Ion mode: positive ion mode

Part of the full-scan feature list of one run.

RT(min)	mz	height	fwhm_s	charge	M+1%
2.36	378.834	4.5e3	2	-	-
2.36	472.452	4.4e3	3	-	-
2.36	750.867	4.4e3	3	2	81
2.36	654.336	4.0e3	3	-	-
2.36	364.839	3.9e3	3	-	-
2.37	401.248	7.2e3	4	-	-
2.37	350.177	7.0e3	2	3	56
2.37	708.107	6.5e3	3	2	117
2.37	466.231	5.9e3	2	-	-
2.37	567.089	5.9e3	3	-	-
2.37	639.837	4.9e3	4	2	76
2.37	640.087	4.7e3	2	2	40
2.37	640.331	4.3e3	4	-	-
2.37	472.251	3.8e3	3	-	-
2.37	405.601	5.2e3	2	2	49
2.37	543.317	5.1e3	2	1	43
2.37	531.218	5.0e3	2	-	-
2.37	356.693	4.7e3	2	-	-
2.37	378.638	4.5e3	2	-	-
2.37	566.690	3.9e3	2	-	-
2.38	367.657	4.2e3	2	-	-
2.38	512.277	4.2e3	2	-	-
2.38	600.287	4.1e3	3	3	95
2.38	577.261	2.1e4	2	1	24
2.38	475.499	9.4e3	2	-	-
2.38	475.254	9.2e3	3	-	-
2.38	257.979	9.1e3	25	1	17
2.38	441.331	8.6e3	2	-	-
2.38	633.330	7.7e3	2	3	97
2.38	475.750	5.6e3	2	-	-
2.38	221.169	5.3e3	2	-	-
2.38	718.040	4.0e3	2	-	-
2.38	540.773	3.9e3	2	2	90
2.39	281.113	1.1e4	2	-	-
2.39	360.853	6.5e3	2	3	56
2.39	379.632	4.3e3	2	-	-
2.39	114.091	4.0e3	3	-	-
2.39	534.290	9.7e3	2	3	95
2.39	682.039	8.5e3	2	3	121
2.39	400.972	6.2e3	2	2	48
2.39	401.219	6.1e3	2	-	-
2.39	580.810	4.3e3	2	-	-
2.39	532.531	4.0e3	2	2	72
2.39	658.836	3.9e3	5	1	39
2.40	438.257	1.3e4	3	2	34
2.40	509.607	7.8e3	2	3	80
2.40	435.484	5.4e3	2	-	-
2.40	292.507	5.3e3	2	-	-
2.40	532.780	4.5e3	3	-	-
2.40	351.729	4.1e3	2	-	-
2.40	579.976	3.6e3	2	3	98
2.40	448.249	7.8e3	2	-	-
2.40	873.511	7.4e3	2	1	37
2.40	456.235	7.2e3	2	2	42
2.40	459.243	5.8e3	2	2	69
2.40	692.044	5.6e3	2	3	116
2.40	118.122	4.7e3	13	-	-
2.40	304.493	3.7e3	2	-	-
2.41	518.257	3.9e3	3	-	-
2.41	488.728	1.3e4	2	2	52
2.41	590.553	6.3e3	3	-	-
2.41	467.717	4.8e3	2	2	49
2.41	482.508	3.7e3	2	-	-
2.42	261.143	1.5e4	2	-	-
2.42	630.824	9.9e3	3	2	72
2.42	442.558	7.9e3	2	3	64
2.42	329.692	6.8e3	2	2	43
2.42	390.184	5.6e3	2	-	-
2.42	425.564	4.5e3	2	3	58
2.43	718.308	9.6e3	2	1	32
2.43	362.190	7.6e3	2	-	-
2.43	378.631	6.9e3	2	-	-
2.43	339.163	6.9e3	2	-	-
2.43	442.747	4.8e3	3	-	-
2.43	676.083	4.3e3	3	-	-
2.43	464.569	7.6e3	2	3	69
2.43	676.576	6.6e3	3	-	-
2.43	512.279	6.2e3	2	2	71
2.43	293.700	4.0e3	2	-	-
2.43	373.513	3.9e3	2	3	63
2.44	533.665	2.5e4	2	1	7
2.44	534.264	1.4e4	2	-	-
2.44	667.578	1.3e4	2	-	-
2.44	713.370	1.2e4	2	2	67
2.44	540.792	1.1e4	2	2	52
2.44	321.130	1.1e4	2	1	14
2.44	300.200	9.9e3	2	-	-
2.44	488.565	7.2e3	2	3	70
2.44	889.098	6.4e3	2	-	-
2.44	534.469	5.8e3	3	-	-
2.44	474.766	5.1e3	2	-	-
2.44	889.433	4.8e3	2	-	-
2.44	585.960	4.4e3	2	-	-
2.44	505.275	4.1e3	3	3	102
2.44	373.696	4.0e3	2	-	-
2.44	534.064	2.3e4	2	-	-
2.44	686.316	1.6e4	2	-	-
2.44	362.636	7.8e3	2	2	37
2.44	272.933	6.7e3	4	-	-
2.44	375.223	5.5e3	2	-	-
2.44	360.864	5.2e3	2	3	76
2.44	366.677	4.7e3	2	-	-
2.44	732.341	4.5e3	2	2	51
2.45	586.291	7.8e3	3	2	48
2.45	361.676	9.5e3	2	-	-
2.45	155.154	7.2e3	2	-	-
2.45	619.259	4.1e3	2	2	51
2.45	391.194	4.0e3	3	3	51
2.46	687.319	1.2e4	2	-	-
2.46	316.211	8.9e3	2	1	24
2.46	622.311	6.9e3	3	2	62
2.46	398.238	4.4e3	2	2	49
2.46	642.057	3.9e3	2	-	-
2.46	552.301	3.7e3	2	3	93
2.47	319.136	1.2e4	2	-	-
2.47	763.379	7.6e3	3	1	35
2.47	449.262	7.5e3	2	2	45
2.47	341.118	5.7e3	2	-	-
2.47	415.208	5.0e3	2	3	59
2.48	167.012	1.4e4	109	-	-
2.48	470.722	1.1e4	2	-	-
2.48	491.757	6.4e3	2	2	61
2.48	469.774	6.0e3	2	2	61
2.48	687.371	1.9e4	2	2	62
2.48	471.231	1.3e4	2	3	47
2.48	301.119	1.3e4	3	1	14
2.48	430.886	1.2e4	2	-	-
2.48	272.936	6.5e3	2	-	-
2.48	706.346	6.0e3	2	-	-
2.48	353.676	5.1e3	2	-	-
2.48	645.823	4.8e3	3	2	85
2.48	480.759	4.6e3	2	-	-
2.49	333.877	4.2e3	2	-	-
2.49	481.249	3.9e3	2	-	-
2.49	534.743	3.8e3	2	2	58
2.49	353.928	3.7e3	2	-	-
2.49	424.895	1.0e4	2	3	69
2.49	384.770	6.9e3	2	2	45
2.49	636.839	4.5e3	2	2	97
2.49	481.241	3.8e3	3	-	-
2.50	779.854	1.5e4	3	2	87
2.50	771.870	1.0e4	3	2	84
2.50	532.888	5.6e3	3	3	76
2.50	507.589	5.4e3	2	3	70
2.50	514.914	5.4e3	3	3	99
2.50	798.829	4.0e3	2	2	86
2.50	239.966	7.3e3	12	-	-
2.50	174.021	4.7e3	2	-	-
2.51	363.176	8.8e3	2	2	44
2.51	188.069	8.8e3	3	-	-
2.51	352.220	8.1e3	2	-	-
2.51	458.220	7.1e3	2	-	-
2.51	247.144	5.4e3	2	-	-
2.52	198.941	1.5e4	1	-	-
2.52	318.879	1.2e4	3	-	-
2.52	188.918	1.0e4	1	-	-
2.52	285.101	8.2e3	2	-	-
2.52	231.907	7.9e3	17	-	-
2.52	88.023	7.8e3	1	-	-
2.52	120.080	7.1e3	3	-	-
2.52	101.952	6.5e3	2	-	-
2.52	141.000	6.5e3	49	-	-
2.52	216.951	4.3e3	7	-	-
2.52	269.126	2.1e4	3	-	-
2.52	585.373	9.2e3	2	-	-
2.52	410.698	6.2e3	2	-	-
2.53	380.221	7.5e3	2	2	39
2.53	782.439	5.0e3	2	-	-
2.53	765.369	1.5e4	2	2	83
2.53	523.234	1.0e4	2	3	75
2.53	511.586	8.0e3	2	-	-
2.53	392.675	7.5e3	2	2	34
2.53	534.254	5.9e3	3	2	69
2.53	695.345	4.1e3	2	2	45
2.54	195.087	6.0e3	2	-	-
2.54	392.929	5.5e3	3	-	-
2.54	556.480	4.2e3	2	-	-
2.54	396.870	1.0e4	3	3	60
2.54	508.971	4.2e3	2	3	88
2.55	784.359	1.4e4	2	3	109
2.55	820.901	9.5e3	3	2	92
2.55	598.262	8.6e3	2	2	45
2.55	560.256	8.5e3	3	3	89
2.55	598.011	6.5e3	2	2	107
2.55	533.528	5.4e3	2	-	-
2.55	839.876	5.1e3	3	2	83
2.55	405.221	4.9e3	2	3	77
2.55	533.281	4.5e3	2	-	-
2.55	472.793	4.5e3	5	2	61
2.55	387.227	4.2e3	2	-	-
2.55	797.008	3.7e3	2	3	119
2.56	588.524	2.4e4	2	2	93
2.56	220.063	5.1e3	1	-	-
2.56	130.158	4.1e3	6	-	-
2.56	519.439	4.1e3	3	-	-
2.56	365.156	1.4e4	2	-	-
2.56	396.174	5.3e3	2	-	-
2.56	474.725	4.4e3	2	-	-
2.56	519.272	4.4e3	2	3	65
2.56	622.918	4.2e3	2	-	-
